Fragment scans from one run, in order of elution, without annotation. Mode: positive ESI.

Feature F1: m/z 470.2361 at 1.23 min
mz 86.0596 I 46, mz 86.1003 I 40, mz 90.0580 I 31, mz 141.1015 I 33, mz 169.0991 I 100, mz 171.0778 I 37, mz 187.1073 I 38, mz 211.1109 I 69, mz 226.1221 I 79, mz 227.0625 I 41, mz 227.1043 I 32, mz 277.1461 I 31, mz 288.0988 I 35, mz 351.0056 I 31, mz 361.6931 I 85, mz 384.2050 I 34, mz 388.2009 I 30, mz 394.1703 I 34, mz 397.1986 I 45, mz 411.7172 I 31, mz 425.7148 I 76, mz 427.2409 I 74

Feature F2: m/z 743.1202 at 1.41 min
mz 105.0717 I 24, mz 106.0694 I 4, mz 122.0946 I 21, mz 133.0529 I 4, mz 152.0562 I 4, mz 165.0620 I 5, mz 219.0822 I 5, mz 220.0269 I 4, mz 249.0300 I 5, mz 266.1076 I 5, mz 301.1181 I 5, mz 357.1530 I 5, mz 402.2007 I 7, mz 422.0602 I 5, mz 436.9109 I 5, mz 456.0163 I 6, mz 472.0266 I 5, mz 575.2728 I 4, mz 622.0278 I 100, mz 623.0407 I 25, mz 635.9750 I 4

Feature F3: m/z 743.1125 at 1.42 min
mz 105.0710 I 67, mz 122.0941 I 89, mz 123.0972 I 10, mz 247.1571 I 16, mz 307.1477 I 11, mz 308.1413 I 12, mz 313.0534 I 11, mz 362.0137 I 18, mz 398.0223 I 11, mz 398.0593 I 11, mz 418.0116 I 12, mz 422.1982 I 10, mz 422.8199 I 12, mz 477.9963 I 19, mz 512.2347 I 10, mz 538.1221 I 12, mz 571.6620 I 13, mz 622.0261 I 100, mz 623.0313 I 55, mz 623.6496 I 10, mz 624.0287 I 14, mz 659.7858 I 17

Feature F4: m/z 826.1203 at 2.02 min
mz 146.0616 I 7, mz 188.0702 I 11, mz 205.0990 I 23, mz 540.0129 I 8, mz 613.0190 I 4, mz 622.0283 I 100, mz 623.0247 I 13, mz 624.0270 I 8

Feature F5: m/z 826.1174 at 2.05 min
mz 188.0711 I 36, mz 205.0985 I 13, mz 622.0298 I 100, mz 623.0319 I 12

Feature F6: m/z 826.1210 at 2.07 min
mz 188.0711 I 41, mz 189.0757 I 5, mz 205.0988 I 17, mz 622.0301 I 100, mz 623.0342 I 7

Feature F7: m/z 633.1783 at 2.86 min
mz 120.0821 I 2, mz 153.0185 I 6, mz 177.0565 I 2, mz 179.0388 I 2, mz 217.1305 I 2, mz 259.0479 I 2, mz 261.0497 I 2, mz 284.1217 I 2, mz 285.1325 I 2, mz 303.0874 I 8, mz 304.0909 I 3, mz 325.0721 I 6, mz 331.1025 I 19, mz 332.1059 I 2, mz 377.0574 I 2, mz 476.1220 I 3, mz 483.1016 I 3, mz 484.1221 I 2, mz 487.1190 I 2, mz 503.0928 I 3, mz 631.1589 I 4, mz 633.1795 I 100

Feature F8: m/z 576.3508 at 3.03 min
mz 86.0970 I 73, mz 183.1497 I 50, mz 226.1198 I 14, mz 227.1030 I 24, mz 229.1311 I 15, mz 302.1534 I 49, mz 331.1953 I 19, mz 342.2047 I 26, mz 356.2015 I 14, mz 356.7153 I 19, mz 390.7263 I 35, mz 391.2301 I 33, mz 404.7279 I 100, mz 405.2338 I 91, mz 405.7324 I 17, mz 441.3054 I 28, mz 447.2773 I 31, mz 447.7739 I 27, mz 461.2766 I 22, mz 461.7714 I 26, mz 507.3029 I 19, mz 517.8011 I 20

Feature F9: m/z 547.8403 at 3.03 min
mz 86.0977 I 42, mz 120.0797 I 18, mz 197.1321 I 10, mz 211.1405 I 12, mz 231.1698 I 28, mz 253.1612 I 17, mz 267.1266 I 19, mz 306.1519 I 11, mz 313.6953 I 18, mz 327.7000 I 17, mz 341.0446 I 11, mz 342.1822 I 12, mz 362.2190 I 17, mz 362.7266 I 12, mz 376.2153 I 100, mz 376.7163 I 42, mz 415.2399 I 18, mz 416.2428 I 10, mz 432.7566 I 17, mz 459.7464 I 10, mz 460.2535 I 16, mz 469.2606 I 16

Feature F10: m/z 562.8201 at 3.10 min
mz 84.0430 I 64, mz 86.0976 I 29, mz 118.0852 I 42, mz 120.0789 I 44, mz 121.0852 I 30, mz 171.1513 I 79, mz 199.1066 I 68, mz 199.1457 I 38, mz 217.1344 I 27, mz 227.1023 I 100, mz 229.1173 I 36, mz 247.1327 I 38, mz 326.1717 I 31, mz 342.1847 I 53, mz 344.1774 I 63, mz 345.1853 I 38, mz 358.2168 I 41, mz 427.2711 I 55, mz 454.2299 I 27, mz 455.2657 I 91, mz 456.2683 I 28, mz 472.2887 I 76

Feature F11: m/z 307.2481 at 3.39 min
mz 108.0430 I 37, mz 128.0632 I 18, mz 136.9358 I 12, mz 154.0565 I 13, mz 154.9968 I 12, mz 156.0124 I 41, mz 156.0776 I 100, mz 157.0840 I 14, mz 158.9969 I 14, mz 164.0705 I 10, mz 166.1209 I 12, mz 170.9728 I 17, mz 177.0874 I 14, mz 192.9124 I 13, mz 198.9047 I 10, mz 206.9220 I 11, mz 230.0808 I 11, mz 233.1148 I 11, mz 239.0711 I 15, mz 245.1013 I 41, mz 262.2230 I 11, mz 277.8839 I 23

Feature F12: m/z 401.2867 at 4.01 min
mz 84.9605 I 4, mz 90.9516 I 4, mz 115.9599 I 19, mz 133.9713 I 3, mz 155.0402 I 3, mz 158.9353 I 3, mz 178.9316 I 3, mz 197.1346 I 2, mz 218.9266 I 3, mz 221.0746 I 3, mz 241.0069 I 4, mz 281.1901 I 4, mz 289.9433 I 2, mz 302.2023 I 3, mz 303.1317 I 3, mz 314.9583 I 3, mz 331.9539 I 4, mz 334.9399 I 3, mz 340.1476 I 3, mz 359.0699 I 3, mz 375.8561 I 3, mz 401.2866 I 100

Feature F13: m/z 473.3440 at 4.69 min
mz 139.0385 I 7, mz 150.9401 I 9, mz 179.0115 I 10, mz 184.0715 I 8, mz 205.0913 I 10, mz 208.8654 I 7, mz 212.1561 I 11, mz 214.1825 I 7, mz 219.9320 I 7, mz 221.1576 I 7, mz 266.8416 I 9, mz 274.9199 I 10, mz 286.9902 I 8, mz 303.9090 I 7, mz 311.8957 I 10, mz 314.1234 I 7, mz 331.8728 I 8, mz 341.0174 I 11, mz 360.8746 I 9, mz 404.8991 I 9, mz 434.1426 I 8, mz 473.3458 I 100

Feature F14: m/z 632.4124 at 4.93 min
mz 213.1665 I 4, mz 355.2635 I 100, mz 356.2675 I 29, mz 373.2739 I 20, mz 431.2774 I 8, mz 447.2390 I 10, mz 465.2514 I 27, mz 466.2588 I 7, mz 483.2669 I 4

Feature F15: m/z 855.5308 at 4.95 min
mz 86.0944 I 5, mz 107.0842 I 5, mz 180.1018 I 5, mz 243.1790 I 5, mz 251.1547 I 5, mz 355.2475 I 8, mz 431.2873 I 11, mz 447.2439 I 37, mz 450.2774 I 4, mz 453.2112 I 5, mz 453.2905 I 7, mz 465.2505 I 57, mz 466.2594 I 9, mz 470.1201 I 6, mz 483.2602 I 17, mz 603.7957 I 6, mz 615.2554 I 5, mz 650.8972 I 7, mz 715.2000 I 5, mz 787.2687 I 5, mz 787.7574 I 5, mz 855.5273 I 100

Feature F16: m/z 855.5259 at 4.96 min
mz 181.1276 I 4, mz 355.2626 I 22, mz 356.2801 I 4, mz 431.2710 I 9, mz 433.3002 I 5, mz 447.2409 I 40, mz 448.2475 I 7, mz 453.2617 I 9, mz 465.2519 I 58, mz 466.2521 I 13, mz 467.2418 I 6, mz 467.5381 I 5, mz 483.2657 I 13, mz 484.2691 I 8, mz 632.6242 I 4, mz 632.7086 I 4, mz 651.3737 I 4, mz 710.3486 I 4, mz 731.8237 I 5, mz 768.3878 I 5, mz 812.9621 I 4, mz 855.5240 I 100

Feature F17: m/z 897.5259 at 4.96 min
mz 80.9480 I 10, mz 135.0281 I 4, mz 355.2650 I 7, mz 373.2816 I 12, mz 431.2736 I 22, mz 432.2835 I 6, mz 433.2831 I 4, mz 453.2570 I 21, mz 454.2564 I 6, mz 454.2821 I 5, mz 471.2744 I 4, mz 489.2362 I 100, mz 490.2345 I 32, mz 491.2370 I 39, mz 492.2363 I 15, mz 597.8329 I 4, mz 651.9002 I 5, mz 693.3739 I 5, mz 696.3345 I 5, mz 842.7001 I 5, mz 855.5215 I 7, mz 861.5464 I 4

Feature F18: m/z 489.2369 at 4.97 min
mz 80.9468 I 17, mz 82.9439 I 15, mz 84.0594 I 12, mz 159.1160 I 13, mz 177.1250 I 12, mz 185.1316 I 17, mz 393.2209 I 14, mz 422.1890 I 12, mz 429.2362 I 27, mz 431.2765 I 100, mz 432.2798 I 31, mz 433.2372 I 13, mz 438.2366 I 16, mz 447.2390 I 55, mz 450.2863 I 14, mz 452.2504 I 12, mz 453.2565 I 67, mz 454.2717 I 12, mz 456.2531 I 16, mz 465.2511 I 69, mz 483.2622 I 15, mz 489.2411 I 18

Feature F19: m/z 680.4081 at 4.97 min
mz 209.1338 I 7, mz 214.1652 I 6, mz 221.2094 I 6, mz 338.2627 I 9, mz 355.2643 I 100, mz 355.7407 I 6, mz 356.2650 I 51, mz 357.2683 I 9, mz 373.2778 I 65, mz 374.2790 I 13, mz 410.2824 I 7, mz 410.7556 I 11, mz 414.2034 I 7, mz 431.2816 I 6, mz 437.2672 I 6, mz 437.7733 I 7, mz 447.2485 I 30, mz 465.2550 I 22, mz 466.2493 I 8, mz 467.2608 I 9, mz 483.2639 I 9, mz 545.2186 I 10

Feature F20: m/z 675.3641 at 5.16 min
mz 159.1207 I 13, mz 219.9858 I 10, mz 227.1041 I 15, mz 245.0710 I 10, mz 324.8911 I 10, mz 335.0022 I 10, mz 335.2005 I 13, mz 394.9991 I 10, mz 405.1118 I 14, mz 422.2219 I 10, mz 429.3351 I 10, mz 441.1006 I 15, mz 487.0459 I 12, mz 505.0084 I 13, mz 526.3475 I 10, mz 533.9084 I 14, mz 540.3582 I 11, mz 557.1134 I 12, mz 578.9886 I 10, mz 611.1312 I 10, mz 637.1965 I 11, mz 675.3682 I 100

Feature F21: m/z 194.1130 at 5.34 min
mz 77.0418 I 9, mz 79.0527 I 10, mz 83.9743 I 9, mz 95.0488 I 10, mz 97.9878 I 13, mz 101.0266 I 15, mz 107.0494 I 92, mz 109.9043 I 11, mz 115.0623 I 9, mz 118.9228 I 17, mz 126.9738 I 8, mz 132.9682 I 8, mz 133.9314 I 11, mz 135.0442 I 100, mz 136.0531 I 24, mz 150.0544 I 11, mz 151.8972 I 8, mz 154.8960 I 9, mz 163.1062 I 8, mz 163.9931 I 9, mz 168.9227 I 11, mz 188.9288 I 15

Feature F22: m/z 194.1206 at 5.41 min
mz 77.0415 I 9, mz 90.9035 I 6, mz 98.9858 I 10, mz 107.0494 I 31, mz 110.0065 I 8, mz 132.9220 I 6, mz 134.8920 I 7, mz 135.0439 I 100, mz 136.0474 I 7, mz 136.9298 I 7, mz 141.9799 I 9, mz 142.9661 I 6, mz 147.9528 I 6, mz 153.9478 I 8, mz 158.9203 I 9, mz 160.9106 I 6, mz 165.8994 I 6, mz 170.9136 I 7, mz 180.9081 I 6, mz 180.9697 I 8, mz 181.0681 I 6, mz 189.0237 I 7

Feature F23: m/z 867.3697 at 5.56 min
mz 453.1690 I 100, mz 454.1749 I 21, mz 455.1564 I 10

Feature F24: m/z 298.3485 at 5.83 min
mz 84.9610 I 5, mz 85.1017 I 12, mz 102.1252 I 6, mz 123.1552 I 6, mz 135.1190 I 5, mz 140.0691 I 6, mz 156.8894 I 7, mz 159.0058 I 7, mz 174.9140 I 6, mz 178.8881 I 6, mz 186.2216 I 53, mz 186.9081 I 7, mz 187.2250 I 12, mz 192.9120 I 9, mz 194.9527 I 6, mz 208.0241 I 6, mz 212.9605 I 6, mz 235.0892 I 6, mz 235.9156 I 11, mz 239.1776 I 7, mz 280.0540 I 6, mz 298.3445 I 100

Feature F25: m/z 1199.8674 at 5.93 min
mz 415.2827 I 100, mz 416.2862 I 27, mz 433.2925 I 16, mz 434.2959 I 4, mz 807.5745 I 22, mz 808.5799 I 12

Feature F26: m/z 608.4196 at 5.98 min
mz 339.2669 I 4, mz 357.2794 I 100, mz 358.2812 I 22, mz 412.7779 I 4, mz 431.2464 I 12, mz 449.2574 I 26, mz 450.2633 I 6, mz 467.2699 I 13

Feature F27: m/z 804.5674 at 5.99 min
mz 357.2805 I 9, mz 415.2827 I 100, mz 416.2857 I 20, mz 433.2929 I 16, mz 434.2957 I 4, mz 608.4203 I 5

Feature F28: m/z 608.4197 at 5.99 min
mz 247.1726 I 4, mz 339.2695 I 6, mz 357.2794 I 100, mz 358.2834 I 26, mz 359.2860 I 5, mz 431.2457 I 19, mz 449.2584 I 24, mz 467.2682 I 13, mz 468.2664 I 4, mz 608.4175 I 4

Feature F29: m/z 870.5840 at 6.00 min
mz 80.9481 I 6, mz 82.9455 I 5, mz 155.0181 I 7, mz 216.0634 I 8, mz 263.2366 I 12, mz 337.2736 I 100, mz 338.2801 I 20, mz 460.2815 I 19, mz 461.2851 I 5, mz 473.2399 I 7, mz 474.2453 I 4, mz 475.2373 I 17, mz 478.2939 I 83, mz 479.2977 I 17

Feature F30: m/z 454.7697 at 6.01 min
mz 95.0841 I 5, mz 159.1172 I 4, mz 201.1661 I 5, mz 222.1544 I 5, mz 247.1713 I 10, mz 275.2027 I 6, mz 357.2805 I 50, mz 358.2851 I 10, mz 359.2803 I 5, mz 373.0924 I 5, mz 414.2452 I 4, mz 415.0290 I 6, mz 415.2839 I 100, mz 416.2891 I 16, mz 416.7050 I 4, mz 432.2546 I 4, mz 433.2947 I 15, mz 438.2754 I 4, mz 449.2639 I 6

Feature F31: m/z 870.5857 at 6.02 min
mz 155.0085 I 9, mz 306.2803 I 10, mz 337.2751 I 100, mz 338.2733 I 22, mz 415.2885 I 9, mz 417.2452 I 10, mz 435.2385 I 7, mz 437.2211 I 6, mz 437.2590 I 14, mz 460.2862 I 19, mz 461.2769 I 8, mz 473.2365 I 8, mz 474.2396 I 19, mz 475.2380 I 30, mz 475.7876 I 17, mz 478.2914 I 81, mz 479.2918 I 25, mz 481.2982 I 6, mz 675.8873 I 7, mz 759.4092 I 7, mz 799.1159 I 6, mz 843.0106 I 14

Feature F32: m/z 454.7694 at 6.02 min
mz 195.1390 I 5, mz 235.1777 I 4, mz 247.1677 I 7, mz 261.1895 I 5, mz 357.2830 I 36, mz 358.2824 I 16, mz 367.0801 I 5, mz 389.2283 I 4, mz 415.2821 I 100, mz 416.2867 I 31, mz 431.2355 I 6, mz 433.2916 I 16, mz 434.2949 I 5, mz 449.2611 I 12

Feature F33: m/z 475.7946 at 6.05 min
mz 104.1070 I 49, mz 158.0459 I 15, mz 184.0742 I 42, mz 237.1044 I 21, mz 240.0992 I 48, mz 252.1374 I 14, mz 280.1506 I 100, mz 289.1533 I 58, mz 290.1512 I 12, mz 319.2019 I 16, mz 337.2036 I 30, mz 337.2741 I 31, mz 357.2821 I 16, mz 396.2580 I 13, mz 415.2827 I 33, mz 431.2477 I 51, mz 432.2540 I 15, mz 433.2859 I 25, mz 437.2668 I 33, mz 449.2587 I 26, mz 468.2696 I 36, mz 473.1991 I 24

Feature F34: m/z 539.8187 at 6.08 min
mz 86.0979 I 9, mz 104.1075 I 45, mz 337.2743 I 11, mz 415.2802 I 6, mz 483.2523 I 100, mz 484.2558 I 20

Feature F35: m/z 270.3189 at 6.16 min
mz 81.0721 I 8, mz 84.9596 I 9, mz 100.0729 I 6, mz 104.9525 I 6, mz 131.0827 I 5, mz 140.0124 I 8, mz 154.0636 I 6, mz 157.0964 I 5, mz 158.9550 I 6, mz 170.9973 I 5, mz 174.9009 I 5, mz 184.0918 I 6, mz 184.2048 I 6, mz 186.2225 I 18, mz 190.9242 I 6, mz 196.9214 I 5, mz 197.0205 I 5, mz 219.1043 I 5, mz 222.1375 I 6, mz 224.0732 I 5, mz 254.9224 I 7, mz 270.3169 I 100

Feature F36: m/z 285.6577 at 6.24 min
mz 109.0698 I 19, mz 112.9934 I 15, mz 113.0579 I 20, mz 138.0916 I 15, mz 146.9743 I 16, mz 149.1370 I 16, mz 154.9425 I 22, mz 162.9435 I 17, mz 164.9242 I 17, mz 175.8961 I 16, mz 180.9581 I 27, mz 184.0749 I 60, mz 184.8823 I 16, mz 190.9669 I 27, mz 196.0313 I 29, mz 218.8696 I 20, mz 228.9808 I 16, mz 231.0470 I 23, mz 243.1380 I 100, mz 245.1291 I 19, mz 250.0969 I 16, mz 258.0443 I 22

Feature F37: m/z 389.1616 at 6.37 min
mz 91.0533 I 24, mz 135.1155 I 5, mz 149.0229 I 5, mz 165.0523 I 6, mz 176.9671 I 4, mz 197.0119 I 5, mz 199.9492 I 4, mz 211.0269 I 24, mz 229.0347 I 62, mz 230.0352 I 6, mz 238.9179 I 4, mz 247.0459 I 100, mz 248.0451 I 22, mz 269.0538 I 7, mz 287.0566 I 34, mz 288.0580 I 5, mz 289.0471 I 6, mz 297.0943 I 5, mz 305.0665 I 14, mz 323.0815 I 12, mz 324.0842 I 6, mz 325.0704 I 5

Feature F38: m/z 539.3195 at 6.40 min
mz 91.0695 I 5, mz 132.0386 I 4, mz 184.8980 I 6, mz 201.0897 I 4, mz 203.0667 I 4, mz 261.9375 I 4, mz 272.0421 I 3, mz 277.1479 I 5, mz 286.1404 I 4, mz 303.0749 I 5, mz 322.1232 I 4, mz 351.2946 I 4, mz 361.9624 I 5, mz 375.8553 I 3, mz 390.2718 I 3, mz 393.2487 I 3, mz 421.1854 I 4, mz 437.1419 I 5, mz 485.2719 I 11, mz 501.1467 I 3, mz 537.2561 I 5, mz 539.3207 I 100

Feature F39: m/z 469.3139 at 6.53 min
mz 120.0798 I 7, mz 157.1191 I 7, mz 165.9563 I 8, mz 169.0327 I 6, mz 182.0831 I 7, mz 183.9139 I 6, mz 184.0779 I 8, mz 211.1111 I 6, mz 218.0530 I 6, mz 246.9465 I 6, mz 285.1268 I 7, mz 302.2311 I 6, mz 306.8698 I 8, mz 317.0485 I 8, mz 323.3522 I 7, mz 349.0634 I 8, mz 398.2609 I 6, mz 407.3348 I 6, mz 414.3830 I 6, mz 417.3068 I 8, mz 466.9999 I 7, mz 469.3144 I 100

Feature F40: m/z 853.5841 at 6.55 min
mz 140.0711 I 8, mz 171.0822 I 5, mz 184.0701 I 12, mz 184.8946 I 7, mz 278.9258 I 5, mz 286.8477 I 8, mz 293.1777 I 7, mz 337.0003 I 5, mz 349.1645 I 5, mz 373.1210 I 5, mz 390.8136 I 5, mz 397.2635 I 5, mz 444.8351 I 6, mz 454.3265 I 7, mz 544.8596 I 7, mz 661.9750 I 5, mz 668.6260 I 5, mz 670.6224 I 15, mz 671.6360 I 5, mz 712.4393 I 5, mz 793.6303 I 7, mz 853.5870 I 100

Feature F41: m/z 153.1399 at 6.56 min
mz 92.9049 I 5, mz 94.8994 I 6, mz 96.0808 I 22, mz 96.9380 I 6, mz 98.0894 I 4, mz 109.0779 I 5, mz 111.0952 I 7, mz 125.1048 I 4, mz 153.1386 I 100

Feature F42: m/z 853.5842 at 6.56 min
mz 109.0221 I 5, mz 115.9636 I 3, mz 133.0264 I 5, mz 164.9252 I 5, mz 175.1474 I 3, mz 184.0750 I 11, mz 204.0866 I 4, mz 260.0367 I 7, mz 266.2814 I 4, mz 292.2950 I 3, mz 424.9270 I 6, mz 453.2117 I 3, mz 461.2601 I 3, mz 492.2184 I 4, mz 505.2918 I 3, mz 512.1977 I 4, mz 579.9515 I 4, mz 600.4394 I 4, mz 794.6117 I 5, mz 795.6547 I 4, mz 800.3797 I 3, mz 853.5854 I 100

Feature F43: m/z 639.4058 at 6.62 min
mz 84.0808 I 4, mz 104.1103 I 5, mz 124.9375 I 5, mz 127.0752 I 4, mz 184.0686 I 5, mz 184.8871 I 4, mz 206.0559 I 4, mz 251.9153 I 4, mz 270.1481 I 4, mz 282.2807 I 5, mz 345.2361 I 4, mz 461.2003 I 4, mz 471.1921 I 4, mz 521.1646 I 4, mz 524.2596 I 4, mz 538.2911 I 5, mz 553.3155 I 5, mz 571.4165 I 4, mz 619.0991 I 3, mz 635.0455 I 4, mz 635.9028 I 6, mz 639.4107 I 100

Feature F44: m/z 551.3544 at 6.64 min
mz 82.9420 I 4, mz 128.9542 I 4, mz 136.0775 I 4, mz 164.9356 I 4, mz 174.9804 I 8, mz 184.0737 I 13, mz 184.8867 I 5, mz 225.0540 I 6, mz 231.0670 I 4, mz 234.1176 I 5, mz 252.8662 I 5, mz 264.2729 I 6, mz 268.2853 I 4, mz 284.2338 I 8, mz 325.2203 I 4, mz 331.1840 I 4, mz 367.2223 I 4, mz 406.1374 I 4, mz 457.2251 I 5, mz 477.2433 I 4, mz 493.9967 I 4, mz 551.3533 I 100

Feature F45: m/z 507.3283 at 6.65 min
mz 86.0967 I 8, mz 107.0902 I 8, mz 135.1253 I 9, mz 181.1298 I 8, mz 184.0761 I 17, mz 184.8587 I 8, mz 193.9155 I 10, mz 207.1776 I 7, mz 243.1304 I 12, mz 248.9129 I 8, mz 283.9957 I 8, mz 318.1760 I 9, mz 341.1473 I 13, mz 343.1359 I 9, mz 369.9748 I 8, mz 371.9914 I 8, mz 381.1960 I 15, mz 395.8107 I 9, mz 421.2284 I 15, mz 488.3109 I 8, mz 505.1639 I 8, mz 507.3255 I 100

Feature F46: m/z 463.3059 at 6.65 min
mz 80.9461 I 15, mz 119.0883 I 13, mz 161.0713 I 13, mz 184.0725 I 16, mz 194.0440 I 14, mz 211.1090 I 14, mz 216.9831 I 15, mz 231.0517 I 11, mz 232.1763 I 11, mz 271.1135 I 19, mz 277.1803 I 12, mz 286.9686 I 10, mz 289.1472 I 9, mz 294.2878 I 10, mz 299.0683 I 9, mz 343.3221 I 9, mz 343.6629 I 12, mz 383.8141 I 13, mz 388.8141 I 13, mz 396.3180 I 10, mz 447.3251 I 12, mz 463.3046 I 100

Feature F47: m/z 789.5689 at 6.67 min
mz 90.9745 I 14, mz 124.9991 I 9, mz 133.1039 I 8, mz 137.1351 I 6, mz 184.0731 I 100, mz 207.0461 I 6, mz 263.1283 I 7, mz 270.8980 I 12, mz 304.8789 I 6, mz 343.2087 I 7, mz 351.1730 I 6, mz 358.2921 I 7, mz 397.2651 I 16, mz 410.2633 I 6, mz 429.2868 I 8, mz 469.0065 I 8, mz 527.2584 I 8, mz 589.4514 I 7, mz 600.2035 I 6, mz 711.2504 I 6, mz 723.8354 I 6, mz 789.5694 I 48

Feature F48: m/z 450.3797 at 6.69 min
mz 95.0825 I 56, mz 131.0721 I 45, mz 133.0997 I 38, mz 145.1261 I 39, mz 157.0311 I 40, mz 158.9639 I 54, mz 182.0928 I 45, mz 182.8920 I 46, mz 184.8886 I 43, mz 185.0560 I 40, mz 202.0153 I 39, mz 282.2740 I 100, mz 323.2504 I 37, mz 324.8025 I 39, mz 382.3282 I 44, mz 396.3359 I 40, mz 405.2376 I 47, mz 413.0312 I 39, mz 420.7218 I 54, mz 424.0797 I 44, mz 438.3423 I 54, mz 448.2942 I 47

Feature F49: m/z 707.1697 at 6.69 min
mz 84.0774 I 6, mz 140.0690 I 10, mz 173.0307 I 6, mz 184.0748 I 100, mz 194.1293 I 8, mz 205.1578 I 7, mz 242.8479 I 8, mz 274.2791 I 7, mz 283.1481 I 6, mz 286.0312 I 7, mz 343.2206 I 8, mz 360.0177 I 8, mz 375.1489 I 7, mz 380.9333 I 7, mz 413.1504 I 7, mz 429.3360 I 8, mz 455.3391 I 9, mz 474.2821 I 7, mz 568.7658 I 7, mz 661.0281 I 6, mz 661.2616 I 7, mz 707.1688 I 71

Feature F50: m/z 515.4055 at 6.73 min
mz 83.0599 I 100, mz 216.9312 I 4, mz 256.2620 I 6, mz 283.2654 I 13, mz 455.3313 I 16

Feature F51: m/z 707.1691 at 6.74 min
mz 171.0259 I 9, mz 173.1333 I 10, mz 184.0746 I 79, mz 185.0858 I 13, mz 207.0321 I 10, mz 222.1094 I 9, mz 257.0475 I 8, mz 264.8544 I 8, mz 286.0157 I 8, mz 296.7144 I 11, mz 300.0564 I 9, mz 301.2169 I 8, mz 343.1396 I 8, mz 372.2550 I 8, mz 386.2855 I 8, mz 455.3386 I 16, mz 513.2945 I 9, mz 521.1759 I 9, mz 565.4336 I 14, mz 669.1063 I 8, mz 704.4314 I 8, mz 707.1682 I 100

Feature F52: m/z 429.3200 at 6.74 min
mz 81.0689 I 3, mz 90.9748 I 11, mz 127.1086 I 3, mz 136.0438 I 4, mz 136.0712 I 4, mz 163.0839 I 3, mz 166.9300 I 3, mz 184.0696 I 2, mz 184.8884 I 3, mz 191.0271 I 3, mz 220.0639 I 2, mz 235.9012 I 3, mz 281.1460 I 3, mz 285.2451 I 4, mz 287.1069 I 3, mz 304.8116 I 3, mz 307.7761 I 2, mz 327.8104 I 2, mz 373.1964 I 3, mz 391.2303 I 2, mz 409.3087 I 3, mz 429.3198 I 100

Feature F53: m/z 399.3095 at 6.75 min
mz 79.1047 I 6, mz 101.0649 I 8, mz 107.0847 I 7, mz 109.0660 I 13, mz 112.0224 I 6, mz 113.0991 I 6, mz 115.9597 I 8, mz 139.1120 I 7, mz 142.1253 I 5, mz 168.0383 I 7, mz 171.0063 I 7, mz 181.0856 I 6, mz 184.0789 I 8, mz 195.1365 I 6, mz 208.9889 I 5, mz 218.8387 I 6, mz 261.7995 I 5, mz 270.0165 I 6, mz 299.2735 I 5, mz 310.2379 I 5, mz 397.2919 I 6, mz 399.3087 I 100

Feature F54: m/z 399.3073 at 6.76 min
mz 84.0439 I 8, mz 107.0805 I 7, mz 111.1174 I 9, mz 142.9408 I 12, mz 161.0086 I 6, mz 162.9627 I 7, mz 164.9845 I 7, mz 184.0731 I 14, mz 184.8874 I 7, mz 188.0063 I 7, mz 287.1270 I 8, mz 292.3033 I 9, mz 297.2617 I 7, mz 321.3089 I 12, mz 327.0770 I 7, mz 329.1632 I 8, mz 344.1030 I 7, mz 347.3401 I 9, mz 352.3498 I 7, mz 353.2287 I 7, mz 390.2190 I 7, mz 399.3090 I 100

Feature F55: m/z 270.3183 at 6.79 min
mz 85.1028 I 4, mz 98.9611 I 3, mz 102.1248 I 6, mz 121.0999 I 3, mz 156.9627 I 3, mz 164.9321 I 3, mz 186.2231 I 44, mz 190.0002 I 4, mz 194.0350 I 4, mz 201.8622 I 3, mz 203.9948 I 2, mz 218.8702 I 3, mz 220.8857 I 3, mz 223.1378 I 2, mz 237.0574 I 4, mz 254.2378 I 3, mz 255.2527 I 3, mz 270.3153 I 100

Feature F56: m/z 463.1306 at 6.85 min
mz 147.0965 I 13, mz 150.0984 I 18, mz 167.0581 I 29, mz 174.1367 I 14, mz 181.0029 I 14, mz 207.0312 I 40, mz 223.0665 I 50, mz 224.0659 I 19, mz 225.0416 I 71, mz 226.0466 I 32, mz 239.0665 I 14, mz 267.0060 I 20, mz 281.0522 I 60, mz 285.0088 I 26, mz 286.0116 I 16, mz 290.9813 I 13, mz 299.0594 I 100, mz 300.0636 I 29, mz 301.0640 I 33, mz 355.0817 I 22, mz 356.0666 I 18, mz 461.2885 I 19

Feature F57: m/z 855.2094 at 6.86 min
mz 146.9866 I 14, mz 184.0744 I 63, mz 185.0757 I 12, mz 230.1185 I 12, mz 242.8529 I 13, mz 264.2719 I 22, mz 323.1817 I 12, mz 411.2007 I 15, mz 500.1889 I 13, mz 519.2947 I 13, mz 569.0309 I 12, mz 658.6445 I 14, mz 670.6090 I 22, mz 673.6366 I 14, mz 793.4664 I 12, mz 794.6232 I 17, mz 795.6050 I 18, mz 811.6428 I 19, mz 851.5518 I 33, mz 852.5524 I 13, mz 853.6608 I 17, mz 855.2125 I 100

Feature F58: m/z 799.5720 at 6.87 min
mz 132.0900 I 4, mz 145.1023 I 9, mz 184.0729 I 89, mz 185.0764 I 7, mz 199.1518 I 7, mz 211.1514 I 4, mz 226.9499 I 6, mz 227.1514 I 6, mz 227.1781 I 6, mz 245.1561 I 9, mz 264.1344 I 4, mz 319.2543 I 5, mz 337.2533 I 22, mz 353.2450 I 5, mz 355.2641 I 100, mz 356.2667 I 55, mz 373.2707 I 17, mz 374.2799 I 10, mz 709.5247 I 4, mz 727.5288 I 8, mz 728.5453 I 6, mz 745.5436 I 4

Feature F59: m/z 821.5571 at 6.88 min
mz 111.0714 I 5, mz 124.9984 I 8, mz 184.0723 I 75, mz 185.0775 I 5, mz 186.0746 I 6, mz 307.9744 I 5, mz 309.0073 I 4, mz 341.0276 I 6, mz 432.2772 I 4, mz 469.2938 I 4, mz 482.7570 I 4, mz 501.1310 I 4, mz 536.0494 I 5, mz 538.5262 I 4, mz 552.9359 I 6, mz 598.7764 I 5, mz 627.9654 I 4, mz 678.3562 I 4, mz 750.5721 I 6, mz 766.5540 I 4, mz 817.7103 I 4, mz 821.5503 I 100

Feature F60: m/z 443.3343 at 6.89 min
mz 98.0622 I 4, mz 123.0812 I 4, mz 178.0579 I 4, mz 182.9820 I 4, mz 184.0751 I 5, mz 184.8918 I 13, mz 185.0805 I 8, mz 198.0947 I 5, mz 205.0995 I 9, mz 206.0287 I 4, mz 208.0988 I 7, mz 251.0331 I 5, mz 255.0214 I 5, mz 271.0790 I 4, mz 279.2338 I 5, mz 287.7801 I 4, mz 332.1947 I 4, mz 362.2519 I 5, mz 392.9789 I 5, mz 409.1061 I 4, mz 441.2627 I 5, mz 443.3323 I 100

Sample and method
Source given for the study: multiple bacteria species
Instrument: maXis
Sample: method: polar C18 reverse phase, positive ESI, maXis Q-ToF; extract: methanol; time: 72 h anaerobic incubation; material: bacterial culture; medium: fecal culture medium with bile salts; strain: Clostridiales sp. OBRC5_5
Data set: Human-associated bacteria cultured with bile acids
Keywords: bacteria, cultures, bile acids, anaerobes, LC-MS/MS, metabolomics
